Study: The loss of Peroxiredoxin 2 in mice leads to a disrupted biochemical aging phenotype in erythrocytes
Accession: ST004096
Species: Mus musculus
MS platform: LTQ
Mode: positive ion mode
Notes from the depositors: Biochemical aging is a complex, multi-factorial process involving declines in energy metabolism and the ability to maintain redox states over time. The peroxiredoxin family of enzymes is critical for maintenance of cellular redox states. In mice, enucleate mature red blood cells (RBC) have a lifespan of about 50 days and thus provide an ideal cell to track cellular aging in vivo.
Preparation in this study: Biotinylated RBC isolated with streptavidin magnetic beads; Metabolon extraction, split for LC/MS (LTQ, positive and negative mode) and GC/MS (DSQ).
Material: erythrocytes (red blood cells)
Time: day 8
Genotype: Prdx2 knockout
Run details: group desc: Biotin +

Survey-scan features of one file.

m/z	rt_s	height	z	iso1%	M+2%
615.3	284	1.3e4	-	-	-
389.3	284	1.2e4	-	-	-
439.1	284	1.2e4	-	-	-
467.1	284	1.2e4	-	-	-
743.5	284	1.0e4	-	-	-
596.4	285	6.5e4	1	32	-
599.5	285	5.0e4	-	-	-
600.4	285	3.4e4	-	-	-
580.7	285	2.1e4	-	-	-
732.1	285	2.0e4	-	-	-
741.2	285	2.0e4	-	-	-
490.4	285	1.5e4	-	-	-
455.0	285	1.4e4	-	-	-
735.2	285	1.2e4	-	-	-
608.4	285	8.5e4	1	43	-
760.2	285	7.7e4	1	59	-
484.2	285	7.7e4	1	41	-
598.0	285	4.8e4	-	-	-
616.2	285	3.3e4	-	-	-
758.1	285	1.1e4	-	-	-
456.1	285	1.0e4	-	-	-
606.2	285	3.5e4	-	-	-
408.6	285	2.3e4	-	-	-
513.0	285	2.2e4	-	-	-
514.3	285	1.5e4	-	-	-
400.4	285	1.1e4	-	-	-
503.1	285	1.1e4	-	-	-
428.0	285	1.1e4	-	-	-
489.3	286	7.2e4	-	-	-
626.9	286	6.2e4	-	-	-
812.1	286	5.6e4	1	49	-
777.9	286	4.7e4	-	-	-
773.8	286	4.5e4	-	-	-
607.1	286	4.2e4	-	-	-
762.7	286	3.5e4	-	-	-
525.2	286	2.7e4	1	55	-
790.4	286	2.6e4	-	-	-
519.9	286	2.6e4	-	-	-
511.1	286	2.4e4	1	40	-
814.4	286	2.3e4	-	-	-
